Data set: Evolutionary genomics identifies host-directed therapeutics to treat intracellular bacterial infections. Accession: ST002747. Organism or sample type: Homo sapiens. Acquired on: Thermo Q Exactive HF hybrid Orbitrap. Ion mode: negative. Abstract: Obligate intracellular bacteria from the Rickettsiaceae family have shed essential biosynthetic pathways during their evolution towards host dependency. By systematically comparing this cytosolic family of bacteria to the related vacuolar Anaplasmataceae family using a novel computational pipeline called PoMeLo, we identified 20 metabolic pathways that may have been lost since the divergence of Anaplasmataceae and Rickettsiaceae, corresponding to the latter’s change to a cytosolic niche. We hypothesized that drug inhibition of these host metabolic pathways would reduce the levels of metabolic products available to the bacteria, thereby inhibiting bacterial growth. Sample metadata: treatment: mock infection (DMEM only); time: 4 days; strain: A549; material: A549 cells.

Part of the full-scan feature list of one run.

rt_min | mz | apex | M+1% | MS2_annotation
7.88 | 874.6919 | 3.2e6 | 24 |
7.95 | 681.5690 | 2.1e6 | 44 |
7.96 | 725.6066 | 8.2e6 | 45 |
7.96 | 698.5872 | 2.6e6 | 49 |
7.98 | 451.4524 | 4.6e6 | 33 |
7.99 | 682.5932 | 1.1e7 | - |
7.99 | 730.6482 | 2.2e6 | - |
8.00 | 709.6115 | 4.7e7 | 46 |
8.00 | 826.6353 | 1.0e7 | 52 | PE 42:2, C47H90NO8P [M-H]-
8.00 | 646.6151 | 4.8e6 | - | C42H80NO3-
8.00 | 722.6322 | 3.6e6 | 50 |
8.01 | 692.6211 | 2.4e7 | 52 |
8.01 | 875.7246 | 4.1e6 | - |
8.01 | 896.7220 | 3.8e6 | 59 |
8.01 | 707.5882 | 2.0e6 | 46 |
8.02 | 876.6507 | 2.0e6 | 58 |
8.02 | 706.6371 | 3.9e7 | 48 | C44H84NO5-
8.02 | 689.6215 | 1.0e7 | 38 |
8.02 | 800.6192 | 7.2e6 | 56 |
8.02 | 685.5969 | 2.3e6 | - |
8.03 | 794.4101 | 3.7e6 | 52 |
8.03 | 861.7088 | 2.9e6 | 59 | SM 42:0;O2, C47H97N2O6P [M+HCOO]-
8.03 | 647.6180 | 2.4e6 | 25 |
8.03 | 876.7275 | 2.1e6 | - |
8.03 | 780.3940 | 1.8e6 | 42 |
8.04 | 797.3844 | 1.0e7 | 38 |
8.04 | 952.7081 | 2.2e6 | 60 |
8.05 | 870.7061 | 2.7e7 | 57 |
8.05 | 683.5958 | 1.5e7 | 46 |
8.05 | 856.6904 | 1.2e7 | 55 | C49H94NO10-
8.05 | 680.6212 | 1.0e7 | 47 | C42H82NO5-
8.05 | 666.6055 | 6.5e6 | 46 | C41H80NO5-
8.05 | 846.6614 | 3.7e6 | 54 |
8.05 | 810.6820 | 2.9e6 | 49 |
8.05 | 873.6772 | 8.5e6 | 56 |
8.05 | 850.6346 | 6.2e6 | 52 | PE 44:4, C49H90NO8P [M-H]-
8.05 | 713.6059 | 5.3e6 | - |
8.05 | 656.5768 | 2.9e6 | 46 |
8.05 | 663.6067 | 2.3e6 | - |
8.05 | 853.6914 | 2.1e6 | 64 |
8.05 | 686.5863 | 2.0e6 | 42 |
8.06 | 650.6104 | 2.8e6 | 52 |
8.07 | 690.6430 | 3.5e6 | 63 |
8.07 | 676.6263 | 2.8e6 | 57 |
8.08 | 714.6095 | 2.5e6 | - |
8.11 | 735.6272 | 4.6e6 | 45 |
8.12 | 887.7266 | 4.8e6 | 63 |
8.12 | 732.6540 | 2.1e6 | 53 |
8.13 | 873.7124 | 3.6e6 | 55 | SM 43:1;O2, C48H97N2O6P [M+HCOO]-
8.17 | 748.4042 | 1.4e7 | 39 |
8.19 | 900.7160 | 4.1e6 | 57 | C51H98NO11-
8.22 | 888.7082 | 2.1e6 | - |
8.29 | 709.6117 | 1.1e7 | 48 |
8.29 | 692.6211 | 2.5e6 | - |
8.29 | 682.5926 | 2.4e6 | 53 |
8.30 | 784.6244 | 4.7e6 | 48 | C45H88NO7P [M-H]-
8.30 | 706.6371 | 4.6e6 | 53 | C44H84NO5-
8.30 | 810.6403 | 1.9e6 | 54 |
8.32 | 723.6277 | 3.5e6 | - |
8.33 | 1343.9026 | 6.0e6 | 83 |
8.34 | 753.6378 | 1.9e6 | 51 |
8.36 | 727.6222 | 3.1e7 | 46 |
8.36 | 702.6009 | 3.7e6 | 44 |
8.36 | 824.6098 | 2.1e6 | 56 |
8.36 | 670.5925 | 1.9e6 | - |
8.36 | 884.7220 | 1.8e6 | 59 |
8.37 | 700.6029 | 1.0e7 | - |
8.37 | 697.6116 | 8.7e6 | 47 |
8.37 | 694.6369 | 5.5e6 | 51 | C43H84NO5-
8.37 | 680.6212 | 3.5e6 | 52 | C42H82NO5-
8.37 | 930.7194 | 3.0e6 | 59 | PC 42:1, C50H98NO8P [M+CH3COO]-
8.37 | 916.7027 | 2.3e6 | - | PC 42:1, C50H98NO8P [M+HCOO]-
8.37 | 724.6481 | 1.7e7 | 48 | C42H83NO4 [M+CH3COO]-
8.37 | 664.6261 | 1.0e7 | 47 | C42H82NO4-
8.37 | 710.6322 | 8.8e6 | 49 | C43H84NO6-
8.37 | 748.6585 | 3.2e6 | 50 |
8.39 | 701.6063 | 4.7e6 | - |
8.42 | 1369.9182 | 4.5e6 | 87 |
8.42 | 942.7189 | 3.4e6 | 59 | PC 44:2, C52H100NO8P [M+HCOO]-
8.42 | 887.7255 | 3.1e6 | 61 |
8.43 | 956.7345 | 4.8e6 | 60 | PC 44:2, C52H100NO8P [M+CH3COO]-
8.43 | 901.7408 | 4.5e6 | 57 |
8.47 | 723.6277 | 2.1e6 | 43 |
8.49 | 914.7334 | 3.8e6 | 54 |
8.50 | 917.7066 | 3.1e6 | 54 |
8.51 | 1395.9342 | 2.8e6 | 85 |
8.58 | 854.6666 | 4.0e6 | 60 | PE 44:2, C49H94NO8P [M-H]-
8.61 | 737.6432 | 1.2e7 | 47 |
8.61 | 710.6243 | 3.3e6 | - |
8.63 | 828.6509 | 1.0e7 | 49 | PE 42:1, C47H92NO8P [M-H]-
8.63 | 720.6524 | 4.4e6 | 54 |
8.63 | 717.6522 | 1.8e6 | 37 |
8.64 | 734.6689 | 6.9e6 | 54 | C46H88NO5-
8.65 | 898.7375 | 2.8e6 | 60 |
8.65 | 666.6422 | 2.0e6 | 48 |
8.66 | 711.6271 | 4.6e7 | 48 |
8.66 | 684.6081 | 1.4e7 | 44 |
8.66 | 825.4160 | 6.8e6 | 37 |
8.66 | 732.6640 | 2.2e6 | 44 |
8.66 | 822.4415 | 2.1e6 | 47 |
8.67 | 708.6527 | 4.6e7 | 47 | C44H86NO5-
8.67 | 694.6367 | 2.7e7 | 53 | C43H84NO5-
8.67 | 691.6373 | 1.0e7 | - |
8.67 | 648.6307 | 5.2e6 | 48 |
8.67 | 808.6146 | 2.0e6 | 64 |
8.70 | 479.4835 | 2.5e6 | 37 |
8.71 | 1345.9183 | 9.0e6 | 83 |
8.71 | 675.6423 | 2.6e6 | 46 |
8.72 | 692.6581 | 8.0e6 | 52 |
8.72 | 678.6418 | 6.7e6 | 50 |
8.74 | 1371.9338 | 4.4e7 | 83 |
8.74 | 1393.9149 | 4.9e6 | 83 |
8.74 | 685.4644 | 2.0e6 | 80 |
8.74 | 1421.9461 | 2.9e6 | 80 |
8.79 | 776.4355 | 6.0e6 | 41 |
8.82 | 1397.9494 | 2.9e7 | 86 |
8.82 | 1419.9317 | 3.9e6 | 83 |
8.90 | 1423.9659 | 1.1e7 | 94 |
8.90 | 1445.9473 | 1.9e6 | 86 |
8.94 | 1385.9496 | 5.9e6 | 86 |
8.97 | 1449.9787 | 3.2e6 | 91 |
8.97 | 708.6526 | 2.3e6 | 63 |
8.98 | 725.6430 | 8.0e6 | 48 |
8.98 | 722.6684 | 3.7e6 | 52 | C45H88NO5-
8.98 | 755.6534 | 2.3e6 | 48 |
8.98 | 698.6238 | 1.9e6 | 50 |
9.01 | 1411.9662 | 3.0e6 | 91 |
9.03 | 958.7501 | 2.4e6 | 62 | PC 44:1, C52H102NO8P [M+CH3COO]-
9.09 | 1373.9496 | 1.9e7 | 83 |
9.12 | 1399.9649 | 8.5e7 | 84 |
9.12 | 1421.9470 | 5.9e6 | 91 |
9.12 | 699.4797 | 4.0e6 | 84 |
9.14 | 491.3598 | 3.7e6 | 35 |
9.18 | 856.6817 | 2.4e6 | 50 | C49H96NO8P [M-H]-
9.20 | 1425.9813 | 4.0e7 | 90 |
9.21 | 1447.9624 | 4.1e6 | 85 |
9.21 | 677.6578 | 2.7e6 | 53 |
9.22 | 694.6731 | 1.1e7 | 50 |
9.24 | 680.6573 | 8.1e6 | 45 |
9.25 | 697.6480 | 2.0e6 | 44 |
9.26 | 722.6680 | 2.5e6 | 51 |
9.27 | 736.6841 | 4.0e6 | 49 | C46H90NO5-
9.28 | 1451.9970 | 1.3e7 | 90 |
9.28 | 739.6587 | 4.3e6 | 50 |
9.28 | 1387.9654 | 2.0e6 | 96 |
9.29 | 1473.9784 | 2.0e6 | 85 |
9.32 | 1413.9821 | 9.7e6 | 89 |
9.36 | 1478.0128 | 2.3e6 | 91 |
9.38 | 1439.9978 | 3.3e6 | 87 |
9.43 | 1375.9652 | 3.2e6 | 82 |
9.43 | 1423.9637 | 2.3e6 | 88 |
9.45 | 1401.9809 | 2.1e7 | 87 |
9.47 | 1450.9814 | 5.4e6 | - |
9.49 | 1427.9973 | 7.2e7 | 87 |
9.50 | 1449.9782 | 6.0e6 | - |
9.50 | 713.4958 | 2.8e6 | 100 |
9.57 | 1454.0120 | 2.2e7 | 87 |
9.59 | 1475.9936 | 2.8e6 | 91 |
9.64 | 1480.0284 | 3.8e6 | 89 |
9.68 | 1442.0133 | 5.3e6 | 90 |
9.78 | 1403.9965 | 8.2e6 | 86 |
9.80 | 1430.0128 | 9.1e6 | 90 |
9.85 | 1456.0284 | 2.5e7 | 93 |
9.86 | 1478.0097 | 4.3e6 | 92 |
11.16 | 293.1761 | 5.6e6 | 19 |
11.17 | 377.2731 | 1.0e7 | 25 |
12.01 | 505.3757 | 9.4e6 | - |
12.02 | 391.2889 | 2.5e7 | 25 |
12.03 | 506.3779 | 3.4e6 | - |
12.12 | 283.2643 | 1.1e7 | 21 |
12.12 | 255.2329 | 9.0e6 | 18 |
12.12 | 530.4665 | 3.6e6 | 20 |
12.12 | 1058.8993 | 1.9e6 | 76 |
12.13 | 463.3286 | 4.9e6 | 32 |
12.14 | 281.2487 | 8.6e6 | 21 |
12.15 | 1073.8462 | 2.5e6 | 83 |
12.15 | 473.4002 | 6.4e6 | - | C31H53O3-
12.18 | 253.2173 | 3.6e6 | - |
12.18 | 474.4036 | 2.2e6 | - |
12.25 | 529.4632 | 8.9e6 | - |
12.25 | 1115.8941 | 3.9e6 | 90 |
12.51 | 265.1480 | 2.9e6 | - |
12.52 | 311.1688 | 8.0e6 | 20 | C17H27O3S-
12.52 | 325.1844 | 7.6e6 | 20 |
12.52 | 339.1999 | 4.3e6 | - |
12.52 | 297.1530 | 3.2e6 | 17 | C16H25O3S-
12.61 | 433.3356 | 4.5e6 | - |
12.64 | 287.9945 | 3.0e6 | 15 |
12.75 | 373.0109 | 2.5e6 | 11 |
12.75 | 358.9954 | 2.0e6 | - |
